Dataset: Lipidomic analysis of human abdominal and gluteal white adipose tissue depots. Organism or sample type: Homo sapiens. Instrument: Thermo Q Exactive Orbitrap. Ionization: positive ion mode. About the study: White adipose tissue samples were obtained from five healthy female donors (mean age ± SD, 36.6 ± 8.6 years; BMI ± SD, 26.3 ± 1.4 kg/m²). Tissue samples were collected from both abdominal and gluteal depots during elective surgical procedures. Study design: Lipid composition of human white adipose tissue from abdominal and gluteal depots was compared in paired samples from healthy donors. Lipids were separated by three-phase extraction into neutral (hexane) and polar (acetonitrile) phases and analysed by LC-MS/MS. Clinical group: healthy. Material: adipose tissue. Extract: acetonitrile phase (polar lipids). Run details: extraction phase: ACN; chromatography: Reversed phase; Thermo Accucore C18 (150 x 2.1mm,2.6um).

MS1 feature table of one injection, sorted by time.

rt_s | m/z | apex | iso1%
390 | 656.5838 | 5.3e4 | -
390 | 552.3927 | 5.0e4 | -
390 | 270.3161 | 4.6e4 | -
393 | 583.3029 | 5.5e5 | -
393 | 656.3920 | 4.5e5 | -
393 | 319.2273 | 4.4e5 | -
393 | 433.1980 | 4.2e5 | -
393 | 386.4001 | 1.4e5 | -
393 | 293.1746 | 7.4e4 | -
393 | 260.1579 | 6.8e4 | -
393 | 411.1728 | 6.5e4 | -
393 | 287.1493 | 6.2e4 | -
393 | 399.3480 | 6.1e4 | -
393 | 644.4946 | 5.9e4 | -
393 | 432.3332 | 5.5e4 | -
393 | 453.3988 | 5.3e4 | -
396 | 596.5110 | 4.0e5 | 33
396 | 756.5557 | 8.7e4 | -
396 | 312.2536 | 7.3e4 | -
396 | 641.3975 | 5.4e4 | -
398 | 796.5494 | 1.3e5 | 53
401 | 467.3510 | 3.4e5 | -
401 | 427.3582 | 3.0e5 | -
401 | 560.8735 | 7.6e4 | -
401 | 822.5656 | 5.4e4 | -
404 | 818.5925 | 3.7e5 | 52
404 | 552.4848 | 3.7e5 | 31
404 | 495.8909 | 1.2e5 | -
404 | 512.3852 | 9.7e4 | -
404 | 513.3891 | 7.4e4 | -
406 | 515.8930 | 1.7e5 | -
406 | 471.2884 | 1.4e5 | -
406 | 573.8510 | 9.6e4 | -
406 | 427.2658 | 7.4e4 | -
406 | 556.4225 | 5.6e4 | -
406 | 257.1632 | 5.4e4 | -
406 | 475.3107 | 5.2e4 | -
406 | 482.8568 | 4.5e4 | -
409 | 409.3113 | 5.3e5 | 25
409 | 935.5209 | 4.1e5 | -
409 | 422.8826 | 1.0e5 | -
409 | 378.9014 | 6.0e4 | -
409 | 589.8386 | 5.6e4 | -
409 | 429.2613 | 5.3e4 | -
409 | 532.8833 | 5.0e4 | -
409 | 340.9323 | 4.9e4 | -
412 | 300.8959 | 2.9e5 | -
412 | 654.4954 | 1.8e5 | -
412 | 641.8391 | 8.5e4 | -
412 | 814.5605 | 6.7e4 | -
414 | 478.3904 | 4.4e5 | 33
414 | 508.4586 | 3.4e5 | 32
414 | 441.4424 | 1.4e5 | -
414 | 561.3646 | 8.0e4 | -
414 | 584.3806 | 5.4e4 | -
414 | 283.2272 | 5.3e4 | -
414 | 472.2923 | 4.7e4 | -
417 | 360.3244 | 5.8e5 | -
417 | 798.5660 | 2.6e5 | 46
417 | 277.2169 | 1.1e5 | -
417 | 488.3594 | 5.4e4 | -
417 | 362.2908 | 5.2e4 | -
420 | 327.2536 | 5.5e5 | 20
420 | 485.3618 | 1.6e5 | -
420 | 463.3795 | 8.3e4 | -
420 | 759.5741 | 6.9e4 | -
420 | 760.5848 | 6.4e4 | -
420 | 351.2440 | 5.6e4 | -
422 | 326.3425 | 2.7e5 | -
422 | 502.4115 | 1.9e5 | 36
422 | 434.3763 | 1.8e5 | -
422 | 505.8648 | 1.2e5 | -
422 | 456.3578 | 1.0e5 | -
422 | 426.3951 | 5.7e4 | -
422 | 284.9108 | 5.3e4 | -
422 | 358.1513 | 4.9e4 | -
425 | 362.9270 | 5.0e5 | -
425 | 647.5137 | 4.4e5 | 41
425 | 420.8859 | 3.2e5 | -
425 | 464.4322 | 3.2e5 | 32
425 | 517.9039 | 1.5e5 | 78
425 | 971.7539 | 1.4e5 | 55
425 | 756.5556 | 1.1e5 | -
425 | 259.1331 | 8.6e4 | -
425 | 964.7838 | 8.3e4 | -
425 | 969.7393 | 7.5e4 | 75
425 | 490.8707 | 7.5e4 | -
425 | 365.2783 | 7.3e4 | -
425 | 257.1001 | 6.9e4 | -
425 | 464.8958 | 6.9e4 | -
425 | 294.2411 | 6.0e4 | -
425 | 750.4034 | 6.0e4 | -
425 | 370.2958 | 5.8e4 | -
425 | 301.2937 | 5.6e4 | -
425 | 439.8728 | 5.4e4 | -
425 | 955.5676 | 4.7e4 | -
425 | 363.3112 | 4.5e4 | -
425 | 478.1798 | 4.3e4 | -
427 | 430.9148 | 5.8e5 | -
427 | 488.8737 | 2.1e5 | -
427 | 501.3333 | 1.8e5 | -
427 | 530.4428 | 1.3e5 | -
427 | 426.8425 | 1.1e5 | -
427 | 270.9782 | 1.0e5 | -
427 | 494.8305 | 9.4e4 | -
427 | 659.2886 | 8.8e4 | -
427 | 683.3684 | 7.3e4 | -
427 | 562.8187 | 6.6e4 | -
427 | 546.8328 | 6.2e4 | -
427 | 824.5816 | 5.7e4 | -
427 | 411.1200 | 5.7e4 | -
427 | 966.7983 | 5.7e4 | -
427 | 299.2223 | 5.4e4 | -
427 | 274.2746 | 4.7e4 | -
430 | 445.3687 | 2.0e5 | -
430 | 371.1021 | 1.5e5 | -
430 | 358.8547 | 1.4e5 | -
430 | 612.1652 | 1.3e5 | 45
430 | 446.8890 | 7.5e4 | -
430 | 355.0707 | 7.5e4 | -
430 | 315.2538 | 5.9e4 | -
433 | 647.4240 | 2.8e5 | -
433 | 447.9050 | 2.6e5 | -
433 | 710.4922 | 1.3e5 | -
433 | 400.4160 | 1.1e5 | -
433 | 412.8541 | 5.9e4 | -
433 | 373.9007 | 5.6e4 | -
433 | 391.8300 | 5.5e4 | -
433 | 285.2431 | 4.6e4 | -
436 | 427.3584 | 2.0e5 | -
436 | 385.8737 | 1.1e5 | -
436 | 403.3791 | 8.8e4 | -
436 | 586.5421 | 5.4e4 | -
436 | 630.8059 | 5.0e4 | -
436 | 746.5644 | 4.9e4 | -
438 | 420.4059 | 2.5e5 | 32
438 | 427.2659 | 7.7e4 | -
438 | 784.5857 | 6.7e4 | -
438 | 598.4453 | 4.2e4 | -
438 | 368.2206 | 4.1e4 | -
441 | 498.9024 | 3.4e5 | -
441 | 374.0638 | 6.5e4 | -
441 | 616.4601 | 5.1e4 | -
441 | 270.3162 | 4.5e4 | -
443 | 776.5807 | 2.2e5 | 47
443 | 601.4412 | 5.0e4 | -
443 | 301.9009 | 4.9e4 | -
443 | 295.2125 | 4.9e4 | -
446 | 915.6703 | 7.9e4 | -
446 | 859.6076 | 7.2e4 | -
446 | 641.3980 | 5.4e4 | -
446 | 561.1112 | 4.9e4 | -
446 | 480.8416 | 4.5e4 | -
446 | 427.6000 | 4.0e4 | -
449 | 537.3144 | 3.1e5 | -
449 | 583.3786 | 2.5e5 | 105
449 | 351.1000 | 1.4e5 | -
449 | 851.6377 | 1.4e5 | -
449 | 561.3650 | 5.8e4 | -
449 | 381.3357 | 4.8e4 | -
452 | 426.3225 | 1.5e5 | 48
452 | 359.3529 | 1.1e5 | -
452 | 376.3793 | 1.0e5 | -
452 | 496.5103 | 5.8e4 | -
452 | 510.3572 | 5.0e4 | -
454 | 436.8716 | 1.8e5 | -
454 | 634.8774 | 1.4e5 | -
454 | 395.2888 | 6.9e4 | -
454 | 385.1548 | 5.3e4 | -
454 | 285.2431 | 4.2e4 | -
454 | 385.2351 | 4.0e4 | -
457 | 301.1416 | 5.6e5 | 19
457 | 485.3401 | 3.2e5 | -
457 | 916.7090 | 1.2e5 | -
457 | 492.4425 | 1.0e5 | -
457 | 592.4722 | 7.1e4 | -
457 | 375.8449 | 7.0e4 | -
457 | 311.2572 | 6.4e4 | -
457 | 356.3894 | 5.6e4 | -
457 | 349.0608 | 4.6e4 | -
460 | 427.3794 | 2.2e5 | -
460 | 379.9174 | 2.0e5 | -
460 | 444.4060 | 1.4e5 | -
460 | 472.4376 | 1.3e5 | -
460 | 692.8363 | 7.9e4 | -
460 | 587.3360 | 5.6e4 | -
460 | 495.8910 | 5.2e4 | -
460 | 255.1960 | 4.7e4 | -
460 | 492.3684 | 3.7e4 | -
462 | 661.5296 | 3.3e5 | 45
462 | 425.3639 | 2.3e5 | 29
462 | 778.5396 | 1.2e5 | 54
462 | 556.3654 | 1.0e5 | -
462 | 561.3203 | 6.7e4 | -
462 | 640.8355 | 6.0e4 | -
462 | 292.8641 | 4.9e4 | -
462 | 453.3991 | 4.7e4 | -
465 | 802.5967 | 1.8e5 | 52
465 | 290.8671 | 1.4e5 | -
465 | 470.4214 | 1.3e5 | -
